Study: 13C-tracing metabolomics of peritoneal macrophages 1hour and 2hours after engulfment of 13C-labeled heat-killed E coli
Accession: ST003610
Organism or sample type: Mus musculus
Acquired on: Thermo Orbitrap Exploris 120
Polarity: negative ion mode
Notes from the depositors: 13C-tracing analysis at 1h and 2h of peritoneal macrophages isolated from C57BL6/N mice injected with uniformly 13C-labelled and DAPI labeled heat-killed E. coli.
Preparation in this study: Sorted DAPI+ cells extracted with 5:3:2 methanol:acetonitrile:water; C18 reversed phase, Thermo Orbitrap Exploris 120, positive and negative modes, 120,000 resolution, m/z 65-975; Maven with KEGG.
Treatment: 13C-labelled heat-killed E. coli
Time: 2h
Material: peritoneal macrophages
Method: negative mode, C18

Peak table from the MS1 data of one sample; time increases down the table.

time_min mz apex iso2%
2.94 447.245 9.6e4 -
2.94 525.357 9.3e4 -
2.94 337.018 7.3e4 -
2.94 202.970 1.7e5 -
2.94 798.557 1.5e5 -
2.94 822.650 1.5e5 -
2.94 762.508 1.4e5 -
2.95 802.552 1.4e5 -
2.95 611.329 7.7e4 -
2.95 738.508 1.0e5 -
2.95 484.331 7.8e4 -
2.96 823.441 1.8e5 -
2.96 97.328 1.2e5 -
2.96 291.067 1.1e5 -
2.96 530.301 1.1e5 -
2.96 698.973 1.0e5 -
2.96 772.530 9.8e4 -
2.96 521.219 9.5e4 -
2.96 147.019 9.4e4 -
2.96 403.325 9.0e4 -
2.96 365.253 6.6e5 -
2.96 699.478 1.5e5 -
2.96 160.937 1.4e5 -
2.96 429.314 1.0e5 -
2.96 515.388 9.6e4 -
2.96 398.258 9.5e4 -
2.96 685.964 9.3e4 -
2.96 510.341 8.1e4 -
2.96 458.261 1.4e5 -
2.96 819.595 1.0e5 -
2.96 185.075 9.5e4 -
2.96 389.333 9.4e4 -
2.96 172.843 9.1e4 -
2.96 345.174 8.3e4 -
2.96 313.165 8.2e4 -
2.96 153.871 8.0e4 -
2.97 327.180 1.1e5 -
2.97 126.905 1.0e5 -
2.97 293.175 1.0e5 -
2.97 389.283 9.2e4 -
2.97 539.326 8.1e4 -
2.97 341.044 1.5e5 -
2.97 455.411 1.0e5 -
2.97 768.552 8.2e4 -
2.98 741.527 1.2e5 -
2.98 871.691 8.8e4 -
2.98 509.386 3.1e5 -
2.98 127.341 1.5e5 -
2.98 378.294 1.2e5 -
2.98 366.284 1.0e5 -
2.98 392.318 9.9e4 -
2.98 396.296 8.6e4 -
2.98 761.581 8.6e4 -
2.98 779.579 8.4e4 -
2.99 801.566 6.1e5 -
2.99 80.280 2.2e5 -
2.99 487.356 1.8e5 -
2.99 780.472 1.6e5 -
2.99 97.328 1.3e5 -
2.99 365.289 1.3e5 -
2.99 793.557 1.0e5 -
2.99 591.342 9.6e4 -
2.99 670.300 9.2e4 -
2.99 513.303 8.6e4 -
2.99 493.188 8.1e4 -
2.99 242.176 7.7e4 -
2.99 445.256 9.9e4 -
2.99 819.551 8.4e4 -
2.99 793.579 8.2e4 -
2.99 611.329 8.1e4 -
2.99 305.216 7.9e4 -
2.99 307.195 7.8e4 -
3.00 178.913 8.1e4 -
3.00 158.871 2.8e5 -
3.00 773.634 8.4e4 -
3.00 369.268 6.6e5 -
3.00 365.245 2.6e5 -
3.00 740.523 2.3e5 -
3.00 509.330 1.9e5 -
3.00 291.067 1.5e5 -
3.00 698.470 1.3e5 -
3.00 91.567 7.3e4 -
3.01 395.353 2.6e5 -
3.01 125.900 1.6e5 -
3.01 248.973 1.6e5 -
3.01 365.293 1.3e5 -
3.01 613.560 1.1e5 -
3.01 781.572 1.0e5 -
3.01 121.016 7.5e4 -
3.01 417.341 5.7e5 -
3.01 509.337 3.8e5 -
3.01 276.058 3.4e5 -
3.01 91.317 2.9e5 -
3.01 127.341 1.6e5 -
3.01 673.463 1.4e5 -
3.01 519.258 9.2e4 -
3.01 80.391 9.2e4 -
3.01 829.571 9.1e4 -
3.01 673.481 8.7e4 -
3.01 890.584 8.6e4 -
